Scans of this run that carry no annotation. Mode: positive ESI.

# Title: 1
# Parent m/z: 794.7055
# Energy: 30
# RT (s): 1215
       mass/charge  RelativeIntensity
           95.0855                 58
           97.1012                 50
          121.1013                 85
          132.1383                 79
          184.0738                 64
          259.7367                 49
          507.4402                 57
          533.4583                100
          547.4772                 86
          549.4690                 63
          555.4427                 60
          569.4545                 62

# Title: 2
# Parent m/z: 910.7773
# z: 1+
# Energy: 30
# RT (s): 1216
       mass/charge  RelativeIntensity
          103.9516                 86
          418.0959                100
          669.4360                 95

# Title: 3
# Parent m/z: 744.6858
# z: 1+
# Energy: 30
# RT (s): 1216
       mass/charge  RelativeIntensity
           92.0146                 62
           97.1009                 93
          262.0852                 62
          269.2257                 83
          305.2475                100
          455.5459                 69

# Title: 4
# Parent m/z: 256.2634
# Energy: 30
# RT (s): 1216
       mass/charge  RelativeIntensity
           55.6726                  8
           62.6691                 10
           88.4024                 10
          104.8320                 10
          194.0091                 18
          256.2627                100

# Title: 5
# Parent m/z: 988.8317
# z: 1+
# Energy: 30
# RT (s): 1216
       mass/charge  RelativeIntensity
          281.3214                 79
          524.8553                100
          625.8459                 94
          776.3917                 91
          855.2781                 86

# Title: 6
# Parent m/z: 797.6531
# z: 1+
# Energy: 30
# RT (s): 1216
       mass/charge  RelativeIntensity
          184.0737                 19
          278.1894                 15
          482.9254                 16
          717.9910                 16
          797.6574                100

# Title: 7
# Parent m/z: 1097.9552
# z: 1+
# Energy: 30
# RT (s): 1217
       mass/charge  RelativeIntensity
          123.6374                 28
          257.7647                 27
          589.5574                100

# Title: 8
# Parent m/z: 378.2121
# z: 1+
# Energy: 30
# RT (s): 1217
       mass/charge  RelativeIntensity
           64.5039                 31
           74.0966                 61
           88.1119                100
           99.6503                 40
          116.7122                 40
          180.1057                 32
          198.4195                 34

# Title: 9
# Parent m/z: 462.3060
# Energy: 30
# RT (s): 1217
       mass/charge  RelativeIntensity
           54.6614                 11
           66.5571                 11
           88.1118                100
          102.1273                 47
          131.2336                 10
          139.4501                 10
          237.4943                 12

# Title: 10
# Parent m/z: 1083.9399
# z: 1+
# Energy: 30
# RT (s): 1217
       mass/charge  RelativeIntensity
          168.9846                 74
          310.3116                100
         1017.2462                 78

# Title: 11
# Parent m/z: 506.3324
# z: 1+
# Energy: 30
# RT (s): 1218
       mass/charge  RelativeIntensity
           87.7432                  8
           88.1119                100
          102.1279                 14
          122.8748                 10

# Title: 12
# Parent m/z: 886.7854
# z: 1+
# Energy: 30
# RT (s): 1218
       mass/charge  RelativeIntensity
          133.1018                 43
          184.0725                 49
          463.7893                 35
          561.4844                 41
          575.5051                100
          584.4772                 50
          632.4849                 46

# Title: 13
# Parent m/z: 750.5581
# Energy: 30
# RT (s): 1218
       mass/charge  RelativeIntensity
           88.1120                100

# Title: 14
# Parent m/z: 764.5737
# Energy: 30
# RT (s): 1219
       mass/charge  RelativeIntensity
           88.1122                  3
          102.1275                100

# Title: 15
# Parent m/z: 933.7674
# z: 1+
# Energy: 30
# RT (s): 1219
       mass/charge  RelativeIntensity
          128.0012                 76
          317.2379                 72
          372.8714                 70
          484.5114                 87
          497.0501                 75
          633.4778                100
          820.2441                 77

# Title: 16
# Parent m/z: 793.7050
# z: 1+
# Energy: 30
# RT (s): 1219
       mass/charge  RelativeIntensity
           95.0854                100
          130.0226                 87
          253.8583                 91
          505.4276                 91

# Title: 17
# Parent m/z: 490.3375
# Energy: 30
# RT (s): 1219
       mass/charge  RelativeIntensity
           59.0605                 10
           88.1118                100
          102.1275                 24
          350.3292                 11

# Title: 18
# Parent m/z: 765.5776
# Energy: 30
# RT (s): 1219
       mass/charge  RelativeIntensity
           95.0854                  3
          102.1275                100
          103.1311                 11
          507.4437                  4

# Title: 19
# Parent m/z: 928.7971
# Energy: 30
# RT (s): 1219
       mass/charge  RelativeIntensity
          102.1278                 99
          107.0855                 36
          184.0730                 62
          589.5225                100
          590.5192                 39

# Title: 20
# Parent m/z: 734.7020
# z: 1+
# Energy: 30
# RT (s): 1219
       mass/charge  RelativeIntensity
           86.8379                100
           88.1126                 84
          118.9689                 96
          197.9237                 77

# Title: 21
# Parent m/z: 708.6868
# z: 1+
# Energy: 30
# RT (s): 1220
       mass/charge  RelativeIntensity
           97.1016                 37
          102.1281                 58
          141.9088                 38
          495.2682                 84
          551.3320                100
          607.3873                 46
          687.8510                 38

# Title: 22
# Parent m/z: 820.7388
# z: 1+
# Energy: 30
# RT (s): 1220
       mass/charge  RelativeIntensity
          101.0511                100
          184.0728                 89
          286.9384                 75
          325.6852                 79
          546.3578                 88

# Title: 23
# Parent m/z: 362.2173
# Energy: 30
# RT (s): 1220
       mass/charge  RelativeIntensity
           88.1122                100
          110.1709                 24

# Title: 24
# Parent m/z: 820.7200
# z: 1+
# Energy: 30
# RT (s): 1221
       mass/charge  RelativeIntensity
           88.1117                 50
           95.0867                 42
          146.1883                 43
          184.0730                 62
          548.4755                 66
          549.4796                100
          560.4716                 72
          561.4802                 72

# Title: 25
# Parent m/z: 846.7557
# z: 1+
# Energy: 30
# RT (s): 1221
       mass/charge  RelativeIntensity
          184.0722                 93
          251.9609                 73
          351.9131                 75
          497.0594                 74
          617.3541                100
          636.7140                 86

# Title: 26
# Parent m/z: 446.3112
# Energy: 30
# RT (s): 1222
       mass/charge  RelativeIntensity
           88.1119                100
          102.1275                 32
          124.9009                 10
          195.1121                 11

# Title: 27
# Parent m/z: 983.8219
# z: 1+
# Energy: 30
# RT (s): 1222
       mass/charge  RelativeIntensity
          162.2005                 13
          296.2955                 33
          297.2975                 14
          310.3103                 78
          311.3152                 27
          577.5551                 49
          578.5602                100
          591.5757                 31
          592.5759                 41
          930.0002                 15

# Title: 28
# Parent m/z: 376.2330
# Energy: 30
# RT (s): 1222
       mass/charge  RelativeIntensity
           55.0394                 14
           57.1698                 14
           71.8231                 15
           82.8566                 15
           88.1120                100
           88.6031                 15
          154.6851                 17
          239.3629                 16

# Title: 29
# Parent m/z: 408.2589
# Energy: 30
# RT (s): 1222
       mass/charge  RelativeIntensity
           88.1120                100
          102.1274                 73
          188.8526                 39
          309.2082                 41

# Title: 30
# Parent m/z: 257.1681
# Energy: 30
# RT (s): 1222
       mass/charge  RelativeIntensity
          139.1548                 12
          175.0895                 10
          230.7945                 11
          247.0321                 10
          257.1673                100

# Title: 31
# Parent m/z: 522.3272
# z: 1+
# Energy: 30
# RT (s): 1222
       mass/charge  RelativeIntensity
           74.0064                 16
           88.1118                100
          102.1274                 47
          125.4181                 16
          163.5978                 13
          224.4741                 13

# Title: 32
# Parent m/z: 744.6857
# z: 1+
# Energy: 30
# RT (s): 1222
       mass/charge  RelativeIntensity
           88.1123                100
          106.0950                 66
          369.8048                 68
          664.3071                 75

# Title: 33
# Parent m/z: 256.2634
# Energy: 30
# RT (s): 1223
       mass/charge  RelativeIntensity
           69.9856                  8
          194.0094                 12
          239.1887                  9
          256.2635                100

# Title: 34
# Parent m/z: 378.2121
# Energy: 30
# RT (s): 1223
       mass/charge  RelativeIntensity
           54.5394                 36
           60.0235                 36
           73.0516                 36
           88.1121                100
          160.4662                 34

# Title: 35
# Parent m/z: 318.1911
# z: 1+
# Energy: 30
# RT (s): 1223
       mass/charge  RelativeIntensity
           58.2563                 89
           59.3300                 77
          184.4180                 89
          287.6428                100

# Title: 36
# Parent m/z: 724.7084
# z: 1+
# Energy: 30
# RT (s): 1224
       mass/charge  RelativeIntensity
          112.8504                 94
          232.1685                100

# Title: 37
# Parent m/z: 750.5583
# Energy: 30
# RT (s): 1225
       mass/charge  RelativeIntensity
           88.1120                100
          102.1275                  5

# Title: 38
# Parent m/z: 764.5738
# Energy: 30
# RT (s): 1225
       mass/charge  RelativeIntensity
           88.1119                100
          102.1275                 20

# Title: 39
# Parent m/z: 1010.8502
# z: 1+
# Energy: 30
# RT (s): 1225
       mass/charge  RelativeIntensity
          111.1168                 36
          256.2591                 16
          310.3094                 98
          311.3143                 57
          397.3127                 13
          591.5691                 24
          603.5711                 56
          604.5748                100

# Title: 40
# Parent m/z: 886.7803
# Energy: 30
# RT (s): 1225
       mass/charge  RelativeIntensity
          167.1516                 89
          410.0772                100

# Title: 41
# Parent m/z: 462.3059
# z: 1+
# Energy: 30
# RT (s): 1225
       mass/charge  RelativeIntensity
           88.1121                100
          102.1272                 59
          174.0585                 12
          203.0282                 10

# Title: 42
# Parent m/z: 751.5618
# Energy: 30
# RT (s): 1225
       mass/charge  RelativeIntensity
           80.9056                  4
           88.1119                100
           89.1153                  7
          100.1315                  4
          258.9004                  4
          738.1149                  4

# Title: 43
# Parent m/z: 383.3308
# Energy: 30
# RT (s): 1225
       mass/charge  RelativeIntensity
           88.1123                 30
          153.8808                 16
          247.2424                 17
          383.3289                100

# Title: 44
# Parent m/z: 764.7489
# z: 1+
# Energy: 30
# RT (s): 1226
       mass/charge  RelativeIntensity
           88.1120                100
          102.1275                 29

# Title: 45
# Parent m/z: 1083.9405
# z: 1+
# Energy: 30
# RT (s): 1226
       mass/charge  RelativeIntensity
          191.9068                 21
          246.2517                 18
          261.8667                 23
          307.3008                 68
          310.3117                100
          311.3148                 41
          342.1879                 24
          520.1025                 22
          589.5534                 28
          590.5560                 48

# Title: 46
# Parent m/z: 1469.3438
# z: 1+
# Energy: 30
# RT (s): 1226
       mass/charge  RelativeIntensity
          320.1831                 92
          421.3541                100
          632.7763                 96

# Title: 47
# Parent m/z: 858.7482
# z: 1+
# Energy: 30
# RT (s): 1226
       mass/charge  RelativeIntensity
           93.0700                100
          121.1013                100
          175.9005                 99
          564.4998                 93

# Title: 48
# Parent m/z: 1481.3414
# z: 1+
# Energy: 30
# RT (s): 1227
       mass/charge  RelativeIntensity
          176.9448                 83
          227.8387                 89
          599.3325                 96
          965.7285                100
          980.8604                 97

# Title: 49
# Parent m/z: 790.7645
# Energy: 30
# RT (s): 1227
       mass/charge  RelativeIntensity
           88.1120                100
           89.0597                  3

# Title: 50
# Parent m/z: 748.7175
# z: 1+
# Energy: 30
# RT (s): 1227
       mass/charge  RelativeIntensity
           88.1124                100
          132.8618                 65
          144.0250                 64
          325.9818                 62
          547.6223                 79
          659.6505                 69
          723.3762                 82

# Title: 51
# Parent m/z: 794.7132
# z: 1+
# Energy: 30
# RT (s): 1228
       mass/charge  RelativeIntensity
           93.0698                 38
           95.0854                 78
           96.0888                 40
          109.1014                 95
          123.1173                 37
          266.2477                 38
          507.4344                 43
          508.4446                 80
          509.4482                 87
          510.4550                 70
          524.4600                 37
          534.4608                 37
          535.4713                 71
          536.4659                 66
          537.4770                 59
          538.4854                 36
          550.4841                100
          551.4973                 97
          552.4979                100

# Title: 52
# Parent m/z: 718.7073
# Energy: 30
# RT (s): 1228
       mass/charge  RelativeIntensity
           88.1121                100
          123.2773                 56
          162.1220                 74
          228.3638                 55

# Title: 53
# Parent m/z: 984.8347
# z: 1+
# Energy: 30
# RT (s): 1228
       mass/charge  RelativeIntensity
          186.9171                 16
          199.0455                 14
          259.8645                 15
          310.3111                 60
          311.3131                 15
          559.2620                 15
          577.5518                100
          884.6498                 18

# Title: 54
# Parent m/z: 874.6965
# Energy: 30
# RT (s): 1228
       mass/charge  RelativeIntensity
          283.2966                  7
          575.5048                  9
          605.4696                  7
          606.4607                 10
          748.9164                  6
          874.7017                100

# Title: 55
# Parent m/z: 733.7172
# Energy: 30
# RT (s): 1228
       mass/charge  RelativeIntensity
           77.1508                 69
           88.1121                100
           90.2396                 72
          108.1797                 61
          206.2002                 58
          321.7229                 67

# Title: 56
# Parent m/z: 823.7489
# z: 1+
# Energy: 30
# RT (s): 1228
       mass/charge  RelativeIntensity
          371.6810                 74
          391.6701                 75
          569.4530                100
          595.4572                 90

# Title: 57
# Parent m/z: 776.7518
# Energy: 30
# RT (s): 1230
       mass/charge  RelativeIntensity
           88.1119                100
          102.1276                 10

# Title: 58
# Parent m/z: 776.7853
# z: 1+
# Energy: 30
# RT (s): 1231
       mass/charge  RelativeIntensity
           88.1119                100

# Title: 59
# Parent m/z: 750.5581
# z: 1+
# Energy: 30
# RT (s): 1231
       mass/charge  RelativeIntensity
           88.1120                100

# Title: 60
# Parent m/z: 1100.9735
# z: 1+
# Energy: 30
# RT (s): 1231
       mass/charge  RelativeIntensity
          144.0862                 35
          268.9839                 39
          310.3103                 58
          311.3110                 46
          448.4272                 35
          591.5703                 97
          592.5701                100

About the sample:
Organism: Caenorhabditis elegans
Acquired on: Thermo Orbitrap ID-X Tribrid
Medium: NGM plates with OP50, 51 mM NaCl
Method: positive mode lipidomics, C18
Time: day 1 adult
Material: whole worms (day 1 adults)
Genotype: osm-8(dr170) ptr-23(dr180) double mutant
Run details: sample source: C.Elegans tissue
Study: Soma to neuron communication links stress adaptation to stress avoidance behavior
